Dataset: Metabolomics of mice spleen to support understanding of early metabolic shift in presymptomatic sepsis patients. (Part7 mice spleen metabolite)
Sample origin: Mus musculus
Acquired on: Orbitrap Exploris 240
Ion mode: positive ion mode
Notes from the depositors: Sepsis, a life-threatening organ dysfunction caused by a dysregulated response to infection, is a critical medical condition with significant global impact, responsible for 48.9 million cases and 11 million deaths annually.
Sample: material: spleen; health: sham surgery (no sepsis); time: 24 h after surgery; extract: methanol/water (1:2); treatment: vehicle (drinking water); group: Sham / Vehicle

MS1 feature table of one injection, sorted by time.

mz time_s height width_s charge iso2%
277.180 502 2.6e5 5 - -
460.781 502 2.1e5 19 - -
744.453 503 2.2e6 3 1 12
788.480 503 1.7e6 3 1 14
231.159 503 1.6e6 3 1 -
403.257 503 7.4e5 3 2 -
175.096 503 7.2e5 3 - -
211.169 503 4.8e5 9 - -
101.023 503 4.7e5 3 - -
269.173 503 3.9e5 3 - -
119.034 503 3.6e5 3 - -
416.756 503 2.7e5 3 - -
115.039 503 2.6e5 5 - -
392.243 503 2.3e5 3 - -
157.086 503 2.0e5 5 - -
656.401 503 1.9e6 3 1 10
612.374 503 1.8e6 4 1 -
568.348 503 1.3e6 3 1 -
524.322 503 1.0e6 3 1 -
436.270 503 4.3e5 3 - -
698.264 503 2.6e5 57 - -
309.206 504 1.9e6 3 1 -
480.296 504 6.7e5 3 1 -
297.204 504 6.1e5 62 - -
367.257 505 4.4e5 3 - -
256.191 506 4.4e5 3 - -
330.227 506 3.8e5 3 - -
86.060 506 2.5e5 5 - -
296.222 506 2.2e5 3 - -
239.164 507 1.7e6 3 1 -
183.102 507 4.8e5 4 - -
368.301 507 4.1e5 3 - -
205.159 507 3.2e5 3 - -
165.091 507 2.4e5 3 - -
135.080 507 2.1e5 5 - -
310.201 507 8.3e5 3 1 -
198.185 507 7.4e5 3 - -
265.180 507 2.1e5 4 - -
289.194 508 2.8e5 3 - -
291.195 509 1.1e6 3 1 -
331.188 509 8.8e5 3 1 -
301.249 509 5.8e5 3 - -
165.055 509 4.1e5 3 - -
197.081 509 2.9e5 3 - -
307.248 509 2.0e5 3 - -
253.143 509 3.3e5 5 - -
365.278 510 9.7e5 3 - -
240.232 510 3.9e5 4 - -
186.185 511 3.0e5 4 - -
203.107 511 2.1e6 3 1 -
221.117 511 1.4e6 4 1 -
280.248 511 8.5e5 4 - -
238.144 511 7.2e5 3 - -
263.222 511 4.9e5 4 - -
294.206 511 4.2e5 3 - -
315.135 511 3.3e5 3 - -
354.285 512 2.1e6 4 1 -
320.243 512 3.8e5 7 - -
230.211 513 3.8e5 5 - -
253.215 514 2.1e5 11 - -
256.300 517 8.5e5 5 1 -
235.169 517 1.1e6 3 1 -
247.167 519 2.0e5 3 - -
267.157 520 6.9e5 3 - -
101.060 520 3.0e5 7 - -
189.112 521 6.3e5 4 - -
129.055 521 5.5e5 3 - -
316.321 521 2.5e5 3 - -
332.279 522 5.6e5 4 - -
337.235 522 5.2e5 3 - -
297.243 522 4.9e5 4 - -
279.232 522 4.7e5 4 - -
382.295 522 4.5e5 3 - -
315.253 522 3.9e5 4 - -
315.264 523 8.1e5 6 1 -
219.174 525 3.4e5 8 - -
186.185 525 2.4e5 3 - -
212.201 526 5.5e5 4 - -
279.204 526 3.8e5 3 - -
98.984 526 3.2e5 3 - -
163.075 526 3.2e5 5 - -
177.127 526 3.1e5 4 - -
211.109 526 3.0e5 4 - -
87.084 526 2.1e5 16 - -
682.290 527 5.6e5 60 - -
332.292 527 2.3e5 3 - -
474.354 528 5.7e5 4 - -
513.245 528 5.3e5 3 - -
868.656 528 4.8e5 3 - -
503.290 528 3.6e5 4 - -
107.587 528 3.3e5 3 - -
603.213 528 2.7e5 3 - -
429.340 529 2.0e6 4 - -
315.301 529 1.9e6 3 1 -
93.741 529 1.6e6 3 - -
540.269 529 1.6e6 3 1 -
444.362 529 1.6e6 4 1 -
467.239 529 1.5e6 4 1 -
841.653 529 1.5e6 3 - -
376.293 529 1.3e6 3 - -
213.149 529 1.2e6 4 - -
451.276 529 1.1e6 5 1 -
863.586 529 9.0e5 3 1 -
879.551 529 8.6e5 3 - -
316.321 529 7.1e5 3 - -
581.233 529 6.2e5 3 - -
93.628 529 5.7e5 3 - -
413.320 529 5.5e5 3 - -
457.358 529 5.1e5 3 - -
613.169 529 4.9e5 3 - -
412.336 529 4.7e5 3 - -
824.627 529 3.3e5 3 - -
497.272 529 3.1e5 3 - -
414.322 529 2.9e5 3 - -
846.610 529 2.6e5 3 - -
783.553 530 1.2e6 3 1 -
778.597 530 6.8e5 3 - -
267.172 530 5.7e5 4 - -
203.086 530 5.3e5 4 - -
271.238 530 2.6e5 3 - -
257.211 530 1.2e6 4 1 -
366.285 530 9.4e5 3 - -
349.259 530 6.7e5 4 - -
310.310 531 1.2e6 12 1 -
387.214 531 7.2e5 3 - -
380.301 531 3.4e5 3 - -
335.125 532 1.3e6 3 1 -
248.258 532 4.5e5 3 - -
351.099 532 3.4e5 3 - -
310.201 532 3.2e5 4 - -
344.186 532 2.8e5 3 - -
239.070 532 2.6e5 3 - -
163.039 532 1.6e6 5 - -
265.216 532 5.3e5 3 - -
266.209 533 1.2e6 3 - -
301.141 533 1.1e6 3 - -
195.102 533 5.7e5 3 - -
223.097 533 4.1e5 3 - -
269.248 534 5.5e5 4 - -
332.293 534 3.0e5 9 - -
309.119 534 2.6e5 3 - -
361.222 536 1.8e6 4 1 -
383.204 536 8.1e5 4 1 -
129.055 536 6.6e5 3 - -
281.173 536 4.0e5 3 - -
203.128 536 3.8e5 5 - -
217.143 536 2.9e5 10 - -
378.249 536 2.7e5 4 - -
143.070 536 2.6e5 4 - -
297.082 536 2.1e6 3 - -
222.183 536 1.4e6 3 1 -
223.064 536 9.5e5 3 - -
167.055 536 6.7e5 3 - -
371.101 536 5.4e5 3 1 -
298.082 536 4.3e5 3 - -
299.079 536 2.9e5 4 - -
299.062 536 2.6e5 4 - -
149.045 536 2.6e5 3 - -
411.094 537 2.6e5 3 - -
181.050 538 5.2e5 3 - -
317.115 539 5.1e5 3 - -
233.211 539 4.6e5 4 - -
359.291 539 2.9e5 5 - -
332.331 540 3.1e5 3 - -
281.173 540 3.3e5 3 - -
399.235 541 6.0e5 5 1 -
359.243 541 3.4e5 5 - -
277.237 541 3.4e5 3 - -
271.227 542 1.3e6 5 1 -
285.242 542 8.6e5 5 1 -
293.209 542 2.7e5 4 - -
275.222 544 7.1e5 4 - -
183.174 544 2.1e5 5 - -
191.086 544 2.0e6 4 1 -
292.285 544 7.4e5 4 - -
275.258 544 7.2e5 4 - -
233.190 544 7.0e5 4 - -
392.281 544 5.4e5 6 1 -
355.215 544 4.1e5 3 - -
415.248 544 2.9e5 6 - -
719.492 545 7.6e5 3 1 -
316.321 545 2.2e5 3 - -
411.253 545 2.1e5 5 - -
397.236 545 6.2e5 6 1 -
357.244 545 4.5e5 5 - -
406.297 545 3.5e5 5 - -
375.255 545 3.5e5 5 - -
727.478 545 2.4e5 3 - -
380.301 546 2.1e6 5 1 -
321.167 547 6.0e5 4 - -
297.082 547 3.7e5 4 - -
592.128 547 2.4e5 3 - -
87.084 547 2.1e5 16 - -
200.201 548 1.3e6 5 1 -
416.367 549 1.5e6 3 1 -
363.320 549 3.3e5 4 - -
421.322 549 2.7e5 4 - -
87.077 549 2.3e5 18 - -
247.227 551 9.1e5 7 1 -
336.311 551 2.2e6 3 1 -
421.223 551 1.2e6 3 1 -
416.268 551 1.1e6 3 1 -
459.179 551 8.5e5 3 - -
423.241 551 6.0e5 4 1 -
467.205 551 3.1e5 4 - -
445.224 551 2.1e5 3 - -
443.205 552 2.1e6 3 1 -
319.284 552 8.5e5 4 1 -
308.280 552 5.8e5 9 1 -
427.267 552 5.6e5 5 1 -
326.378 552 3.7e5 4 - -
834.393 552 2.8e5 9 - -
484.384 552 2.5e5 7 - -
528.411 552 2.1e5 8 - -
746.457 552 2.1e5 7 - -
387.274 552 2.0e5 5 - -
291.253 553 1.4e6 8 1 -
335.279 553 5.2e5 8 - -
787.981 553 2.4e5 11 - -
273.185 553 1.5e6 5 1 -
352.306 553 5.4e5 9 1 -
396.332 553 4.1e5 5 - -
87.084 554 2.4e5 8 - -
437.374 554 2.3e5 3 1 -
746.511 555 2.4e5 7 - -
300.290 555 2.0e5 6 - -
415.209 555 3.6e5 5 - -
787.816 555 2.4e5 8 - -
746.401 555 2.3e5 7 - -
183.174 556 2.2e6 4 1 -
359.243 556 2.0e6 5 1 -
292.248 556 1.4e6 4 1 -
394.280 556 1.1e6 5 1 -
579.404 556 5.3e5 3 - -
318.244 556 4.8e5 4 - -
301.218 556 4.3e5 4 - -
323.200 556 4.2e5 4 - -
306.264 556 3.9e5 4 - -
95.085 556 3.8e5 6 - -
574.449 556 3.7e5 3 - -
709.333 556 3.5e5 5 - -
468.308 556 3.2e5 3 - -
372.347 556 3.0e5 4 - -
746.613 556 2.7e5 6 - -
746.562 556 2.6e5 8 - -
215.200 556 2.2e5 3 - -
375.146 556 2.1e5 3 - -
332.261 556 2.1e5 3 - -
487.231 557 1.2e6 4 1 -
465.249 557 1.0e6 4 1 -
363.310 557 7.5e5 3 1 -
310.238 557 4.8e5 4 - -
109.101 557 4.3e5 5 - -
637.468 557 3.2e5 16 - -
201.185 557 3.2e5 4 - -
788.036 557 3.2e5 8 - -
268.227 557 1.0e6 4 1 -
191.179 557 8.8e5 5 - -
385.292 557 3.9e5 3 - -
233.190 557 3.8e5 4 - -
503.205 557 3.7e5 4 - -
834.217 557 2.0e5 10 - -
373.306 559 6.3e5 4 1 -
429.319 561 6.3e5 4 1 -
387.274 561 5.6e5 9 1 -
531.257 561 4.9e5 4 1 -
407.337 561 2.2e5 3 - -
542.324 563 3.7e5 3 - -
87.077 563 2.2e5 8 - -
741.458 565 2.9e5 4 2 -
253.216 565 2.1e5 5 - -
422.311 565 2.0e6 5 1 -
397.271 565 1.7e6 12 1 8
405.285 565 8.4e5 5 1 25
719.445 565 3.2e5 7 2 -
548.346 566 1.8e6 3 1 -
739.606 566 7.7e5 9 1 15
271.190 566 4.8e5 3 - -
288.217 566 2.5e5 3 - -
473.345 566 2.5e5 3 - -
267.268 567 3.9e5 10 - -
402.338 567 3.8e5 11 - -
344.226 567 3.7e5 9 - -
364.227 567 2.1e5 5 - -
371.327 567 1.2e6 5 1 -
697.432 567 4.7e5 7 2 -
393.309 567 2.5e5 3 - -
675.419 568 7.1e5 6 2 -
615.455 568 3.3e5 17 2 -
653.406 569 9.3e5 7 2 -
390.358 569 7.6e5 11 1 -
592.373 570 1.4e6 3 1 9
631.393 570 1.2e6 8 2 -
609.380 571 1.6e6 5 2 -
587.366 571 1.9e6 7 2 -
258.243 571 9.9e5 6 1 -
616.461 572 2.6e5 5 - -
403.233 573 2.2e6 4 1 -
556.442 573 1.4e6 4 1 -
636.399 573 1.1e6 4 1 -
329.160 573 8.3e5 4 1 -
572.437 573 3.1e5 3 - -
280.225 573 2.4e5 5 - -
425.215 573 1.0e6 4 1 -
107.070 573 9.9e5 5 - -
528.410 573 3.1e5 4 - -
269.209 573 3.1e5 4 - -
264.253 573 2.2e5 4 - -
361.222 573 2.0e5 4 - -
484.384 574 3.3e5 4 - -
494.324 574 1.2e6 5 1 -
680.425 574 7.8e5 4 1 -
308.279 574 5.0e5 5 - -
396.332 574 4.9e5 4 1 -
440.358 574 4.7e5 4 - -
291.253 575 1.3e6 4 1 -
600.468 575 5.5e5 5 1 -
352.306 575 4.3e5 4 - -
335.279 575 4.1e5 4 - -
477.301 576 1.8e6 8 2 -
284.331 576 6.2e5 6 1 -
936.568 576 5.5e5 9 1 -
892.542 576 8.4e5 7 1 17
330.337 576 5.9e5 4 1 -
433.274 576 4.6e5 8 2 -
644.494 576 2.3e5 4 - -
325.199 577 1.9e6 4 1 -
285.206 577 1.5e6 4 1 -
455.288 577 1.1e6 8 2 -
724.451 577 4.5e5 4 1 -
341.172 577 2.7e5 3 - -
848.516 578 1.0e6 9 1 17
250.178 578 2.3e5 26 - -
241.216 578 2.2e5 5 - -
452.280 578 2.1e5 10 - -
320.243 578 2.2e5 6 - -
768.478 578 2.1e5 3 - -
804.489 579 1.3e6 9 1 15
422.311 580 1.1e6 6 1 -
375.290 580 4.3e5 3 2 -
217.143 580 1.6e6 4 1 -
203.128 580 1.6e6 4 1 -
760.463 580 1.4e6 9 1 13
231.159 580 8.5e5 5 - -
405.285 580 7.9e5 5 1 -
325.178 580 2.3e5 7 - -
199.133 580 2.3e5 5 - -
309.204 581 2.0e6 7 1 -
716.437 581 1.3e6 9 1 12
185.117 581 1.1e6 5 - -
318.264 581 7.2e5 7 - -
397.304 581 4.3e5 4 2 -
496.306 581 2.7e5 9 - -
593.442 581 2.7e5 18 2 -
672.411 582 9.9e5 9 1 15
419.316 582 4.9e5 6 2 -
97.076 583 1.3e6 386 - -
628.384 584 8.4e5 10 1 11
87.083 584 5.0e5 3 - -
584.358 584 5.3e5 9 1 -
372.347 584 4.3e5 4 - -
394.329 584 2.3e5 3 - -
540.332 585 3.6e5 10 1 -
444.362 585 3.2e5 4 1 -
343.296 587 2.1e5 5 - -
406.121 588 2.1e5 4 - -
227.201 589 2.6e5 5 - -
214.217 592 2.1e5 5 - -
571.429 594 2.3e5 19 2 -
343.332 594 6.8e5 4 1 -
285.242 598 3.0e5 7 - -
568.340 598 6.9e5 4 1 -
480.157 599 3.3e5 5 1 -
297.082 599 2.6e5 4 - -
445.120 599 2.6e5 4 - -
463.131 599 1.1e6 4 1 30
371.101 599 3.2e5 4 1 -
566.322 601 4.3e5 4 1 -
402.358 602 2.0e6 4 1 4
542.322 602 2.7e5 4 - -
272.258 603 1.3e6 5 1 -
294.240 603 3.0e5 5 - -
353.230 603 3.4e5 9 1 -
228.232 609 9.4e5 5 1 -
299.258 611 7.7e5 11 1 -
313.274 611 4.7e5 11 - -
87.083 613 5.0e5 5 - -
261.242 615 5.6e5 4 1 -
320.316 616 2.1e5 4 - -
363.172 617 7.1e5 5 1 -
385.154 617 4.3e5 4 - -
544.340 621 6.8e5 4 1 -
520.340 624 4.9e5 5 1 -
283.263 627 3.5e5 186 - -
471.236 627 4.5e5 5 1 -
444.299 627 3.4e5 5 - -
364.342 628 5.6e5 5 1 -
449.254 628 3.0e5 5 - -
487.211 628 2.2e5 5 - -
371.101 628 4.0e5 4 1 -
